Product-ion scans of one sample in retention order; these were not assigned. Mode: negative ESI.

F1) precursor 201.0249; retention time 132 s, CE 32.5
59.0124, 999 | 201.0247, 148 | 157.0348, 82 | 99.9245, 67 | 159.0140, 25
125.0957, 17 | 92.1014, 15

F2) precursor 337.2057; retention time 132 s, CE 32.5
337.2056, 999 | 96.9586, 339 | 122.9740, 29 | 79.9562, 18 | 92.1020, 12
143.8833, 12 | 56.0504, 9

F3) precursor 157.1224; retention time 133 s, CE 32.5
157.1223, 999 | 113.9250, 228 | 59.0124, 169 | 98.9378, 83 | 113.0957, 51
92.1025, 45 | 92.0972, 34 | 57.0330, 23 | 97.0642, 22 | 101.0588, 22
55.0286, 22 | 62.9207, 17

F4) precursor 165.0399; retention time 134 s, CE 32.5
149.0084, 999 | 165.0397, 179 | 74.9893, 68 | 91.0206, 30 | 93.0000, 26
92.0982, 12 | 92.1031, 11 | 138.0548, 10

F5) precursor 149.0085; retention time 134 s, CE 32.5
149.0083, 999 | 61.9870, 82 | 94.1079, 67 | 108.0152, 60

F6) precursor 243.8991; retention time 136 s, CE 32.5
61.9869, 999 | 197.9058, 273 | 243.8990, 163 | 115.9196, 47 | 151.9129, 22
100.9323, 20 | 83.1022, 17

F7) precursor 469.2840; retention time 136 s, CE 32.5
469.2846, 999 | 96.9587, 479 | 351.1108, 138 | 92.1298, 134 | 99.0900, 117
54.0658, 103

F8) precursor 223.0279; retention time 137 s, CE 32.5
223.0281, 999 | 59.0124, 43 | 197.0378, 40 | 61.9869, 39 | 77.9938, 35
93.0001, 34 | 116.0393, 33 | 85.9360, 32 | 50.9708, 30

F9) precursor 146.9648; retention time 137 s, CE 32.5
61.9869, 999

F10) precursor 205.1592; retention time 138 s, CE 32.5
205.1590, 999 | 205.1188, 6 | 205.1984, 6

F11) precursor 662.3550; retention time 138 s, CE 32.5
61.9869, 999 | 525.2097, 34 | 158.0658, 32 | 384.3333, 30 | 443.9694, 29
258.7859, 26

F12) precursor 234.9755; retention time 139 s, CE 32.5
59.0124, 999 | 207.9510, 79 | 131.9721, 29 | 148.9381, 23 | 118.8887, 15
120.1397, 14 | 66.8805, 14 | 58.0376, 12

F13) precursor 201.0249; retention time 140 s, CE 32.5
59.0124, 999 | 201.0244, 135 | 157.0342, 91 | 99.9244, 54 | 159.0140, 38
125.0959, 23 | 84.0817, 13 | 136.8950, 13

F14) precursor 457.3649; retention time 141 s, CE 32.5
102.0546, 999 | 59.0124, 991 | 92.0993, 165 | 342.7214, 143 | 181.1822, 135
67.0748, 122 | 66.9510, 113

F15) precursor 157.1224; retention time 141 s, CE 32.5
157.1223, 999 | 113.9249, 244 | 59.0123, 172 | 98.9378, 71 | 113.0958, 68
114.9329, 47 | 57.0332, 30 | 111.0805, 23

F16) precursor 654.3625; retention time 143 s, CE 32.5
283.2636, 999 | 152.9945, 547 | 419.2568, 241 | 78.9575, 227 | 115.0387, 224
437.2689, 172 | 535.3054, 99 | 637.1229, 67 | 185.2310, 65

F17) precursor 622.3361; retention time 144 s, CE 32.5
283.2643, 999 | 152.9946, 435 | 115.0386, 192 | 78.9575, 176 | 419.2577, 168
437.2664, 166 | 358.7448, 62 | 136.1780, 60

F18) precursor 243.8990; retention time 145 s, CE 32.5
61.9869, 999 | 197.9059, 306 | 243.8988, 133 | 115.9195, 98 | 92.1004, 56
100.9323, 30 | 183.1558, 23

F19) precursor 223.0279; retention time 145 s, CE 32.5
223.0278, 999 | 61.9868, 58 | 74.9892, 51 | 59.0123, 45 | 92.1002, 42

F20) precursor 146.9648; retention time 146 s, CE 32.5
61.9869, 999 | 92.1006, 13

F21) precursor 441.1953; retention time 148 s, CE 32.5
441.1953, 999 | 92.0980, 42 | 423.1851, 40 | 92.1030, 36 | 202.2017, 22
216.2228, 20

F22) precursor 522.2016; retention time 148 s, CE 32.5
61.9869, 999 | 92.1020, 82 | 496.3402, 28 | 268.0780, 24 | 163.0124, 23
56.9482, 19 | 71.0837, 18

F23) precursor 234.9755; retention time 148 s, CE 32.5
59.0123, 999 | 207.9514, 61 | 131.9711, 29 | 135.8441, 18 | 102.9317, 17
125.8620, 16 | 191.0160, 16

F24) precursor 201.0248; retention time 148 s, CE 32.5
59.0123, 999 | 201.0244, 148 | 157.0343, 87 | 99.9246, 76 | 92.1028, 25
169.1886, 19 | 92.0978, 18 | 152.1554, 17 | 194.0746, 16 | 57.0143, 12

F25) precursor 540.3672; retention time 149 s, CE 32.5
466.3289, 999 | 78.9575, 455 | 59.0123, 280 | 168.0423, 223 | 92.1010, 136
377.2383, 116 | 170.9082, 73 | 167.1289, 70 | 192.0774, 68 | 219.9312, 65
50.0135, 61 | 311.3870, 58 | 85.1200, 48

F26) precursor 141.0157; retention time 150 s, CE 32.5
59.0124, 999

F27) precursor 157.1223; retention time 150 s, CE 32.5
157.1222, 999 | 113.9249, 295 | 59.0123, 151 | 98.9380, 94 | 113.0957, 75
92.1010, 31 | 57.0330, 29 | 97.0647, 25 | 55.0285, 21 | 86.9715, 17

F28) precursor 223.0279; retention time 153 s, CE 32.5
223.0276, 999 | 92.0991, 77 | 61.9869, 71 | 74.9893, 62 | 59.0124, 52
98.9075, 39 | 149.0091, 39 | 75.0290, 30 | 57.9493, 25

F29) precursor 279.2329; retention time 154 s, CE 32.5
279.2328, 999 | 59.0122, 5

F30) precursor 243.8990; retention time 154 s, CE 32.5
61.9869, 999 | 197.9055, 322 | 243.8992, 148 | 115.9195, 62 | 100.9325, 31
151.9123, 28 | 200.8018, 19 | 75.0553, 18 | 68.9106, 17

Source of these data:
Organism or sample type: Homo sapiens
Instrument: Thermo Q Exactive Orbitrap
Material: cultured CD34+-derived reticulocytes
Method: lipidomics, negative mode
Extract: MeOH:MeCN:H2O (5:3:2)
Title: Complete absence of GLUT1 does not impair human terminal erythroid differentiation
